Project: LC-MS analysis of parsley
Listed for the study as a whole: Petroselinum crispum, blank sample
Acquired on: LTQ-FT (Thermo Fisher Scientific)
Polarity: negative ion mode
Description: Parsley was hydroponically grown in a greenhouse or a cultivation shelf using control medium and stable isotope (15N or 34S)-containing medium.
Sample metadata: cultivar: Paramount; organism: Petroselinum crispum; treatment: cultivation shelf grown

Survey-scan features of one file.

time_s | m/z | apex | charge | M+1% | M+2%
2278 | 435.1872 | 6.3e4 | 1 | 21 | -
2278 | 385.1140 | 2.9e4 | - | - | -
2280 | 433.1716 | 6.4e4 | 1 | 21 | -
2280 | 1051.2600 | 3.8e4 | 1 | 54 | -
2280 | 971.3787 | 3.4e4 | 1 | 43 | -
2282 | 1111.2809 | 2.5e4 | - | - | -
2282 | 614.2128 | 2.3e4 | - | - | -
2283 | 1159.3384 | 5.6e4 | 1 | 58 | 16
2283 | 873.3971 | 3.6e4 | 1 | 39 | -
2285 | 614.2022 | 2.7e4 | - | - | -
2287 | 519.1145 | 1.1e5 | 1 | 28 | -
2287 | 1088.2409 | 9.3e4 | 2 | 104 | -
2287 | 613.2137 | 3.3e4 | - | - | -
2287 | 1223.3913 | 3.0e4 | 1 | 56 | -
2287 | 607.2608 | 2.4e4 | - | - | -
2287 | 1187.3696 | 2.4e4 | - | - | -
2289 | 1263.3660 | 7.8e4 | 1 | 68 | 26
2289 | 725.1369 | 4.8e4 | - | - | -
2289 | 1191.4003 | 4.3e4 | 1 | 50 | -
2289 | 725.1804 | 2.7e4 | - | - | -
2292 | 1089.3326 | 5.3e4 | 1 | 61 | 18
2292 | 1061.3019 | 3.4e4 | 1 | 48 | -
2292 | 502.2144 | 2.5e4 | 1 | 21 | -
2292 | 561.1252 | 2.2e4 | - | - | -
2293 | 363.1660 | 7.1e4 | 1 | 20 | -
2293 | 699.2505 | 6.5e4 | 1 | 36 | -
2293 | 315.1085 | 5.6e4 | - | - | -
2293 | 1031.2720 | 4.8e4 | 1 | 49 | -
2293 | 690.9403 | 2.4e4 | - | - | -
2295 | 803.3920 | 7.5e4 | 1 | 34 | -
2295 | 947.2137 | 4.3e4 | 1 | 40 | -
2295 | 925.4509 | 3.4e4 | 1 | 43 | -
2295 | 1053.2760 | 3.0e4 | 1 | 57 | -
2295 | 759.2537 | 2.4e4 | - | - | -
2295 | 865.3141 | 2.4e4 | - | - | -
2297 | 775.3607 | 9.3e4 | 1 | 32 | -
2297 | 825.3399 | 5.1e4 | 1 | 40 | -
2297 | 923.4344 | 3.0e4 | 1 | 35 | -
2297 | 573.2404 | 2.2e4 | - | - | -
2297 | 1135.3758 | 2.2e4 | 1 | 52 | -
2299 | 745.3320 | 9.5e4 | 1 | 34 | -
2299 | 937.4501 | 8.8e4 | 1 | 38 | -
2299 | 221.0490 | 6.7e4 | 1 | 9 | -
2299 | 483.2085 | 6.3e4 | 1 | 22 | -
2299 | 485.2159 | 3.0e4 | 1 | 33 | -
2299 | 761.3446 | 2.3e4 | - | - | -
2301 | 947.4347 | 2.7e4 | 1 | 51 | -
2301 | 431.1560 | 2.2e4 | - | - | -
2303 | 565.2502 | 5.9e4 | 1 | 24 | -
2303 | 527.1629 | 5.1e4 | 1 | 20 | -
2303 | 685.2746 | 4.0e4 | 1 | 34 | -
2303 | 477.1615 | 3.8e4 | 1 | 24 | -
2303 | 663.2504 | 3.0e4 | 1 | 32 | -
2303 | 543.1358 | 2.6e4 | - | - | -
2303 | 549.1827 | 2.3e4 | 1 | 31 | -
2305 | 305.1065 | 8.9e4 | 1 | 13 | -
2305 | 221.0488 | 7.5e4 | 1 | 8 | 6
2305 | 549.1651 | 5.4e4 | 1 | 23 | -
2305 | 633.2225 | 3.0e4 | 1 | 33 | -
2305 | 791.3348 | 2.7e4 | 1 | 41 | 26
2307 | 719.2796 | 3.6e4 | 1 | 30 | -
2307 | 713.3027 | 3.1e4 | - | - | -
2307 | 609.2587 | 3.1e4 | 1 | 32 | -
2307 | 459.1508 | 2.6e4 | - | - | -
2307 | 693.3158 | 2.5e4 | - | - | -
2307 | 495.1144 | 2.2e4 | 1 | 30 | -
2309 | 715.3182 | 5.2e4 | 1 | 40 | -
2309 | 493.1563 | 3.5e4 | - | - | -
2309 | 655.2241 | 3.5e4 | 1 | 35 | -
2309 | 885.4340 | 2.1e4 | - | - | -
2311 | 489.0154 | 3.4e4 | - | - | -
2311 | 379.1610 | 2.7e4 | 1 | 20 | -
2311 | 563.2346 | 2.3e4 | 1 | 24 | -
2313 | 659.2918 | 7.5e4 | 1 | 32 | -
2313 | 487.0183 | 3.4e4 | - | - | -
2313 | 563.1618 | 3.3e4 | 1 | 27 | -
2314 | 221.0490 | 6.6e4 | - | - | -
2314 | 1021.2657 | 6.6e4 | 1 | 45 | -
2314 | 1127.3266 | 2.4e4 | 1 | 66 | 31
2316 | 739.3028 | 4.7e4 | 1 | 39 | -
2318 | 633.2436 | 6.2e4 | 1 | 27 | -
2318 | 845.2154 | 2.8e4 | 1 | 45 | -
2318 | 460.1285 | 2.1e4 | 1 | 39 | -
2318 | 591.1930 | 2.1e4 | - | - | -
2320 | 411.1871 | 9.6e4 | 1 | 21 | -
2320 | 919.4031 | 2.4e4 | 1 | 43 | -
2320 | 729.2639 | 2.2e4 | - | - | -
2322 | 909.4186 | 5.0e4 | 1 | 38 | 13
2322 | 355.1035 | 4.3e4 | 1 | 19 | -
2324 | 607.2431 | 1.0e5 | 1 | 29 | -
2326 | 885.3971 | 4.5e4 | 1 | 38 | -
2326 | 496.1396 | 2.1e4 | - | - | -
2328 | 519.2085 | 4.4e4 | - | - | -
2328 | 437.1664 | 2.6e4 | - | - | -
2330 | 691.3000 | 1.2e5 | 1 | 31 | -
2330 | 448.1826 | 1.1e5 | 1 | 18 | -
2330 | 385.1868 | 5.2e4 | - | - | -
2330 | 421.1635 | 4.6e4 | 1 | 29 | 33
2330 | 769.1984 | 4.1e4 | 1 | 36 | -
2330 | 687.2901 | 2.8e4 | 1 | 28 | -
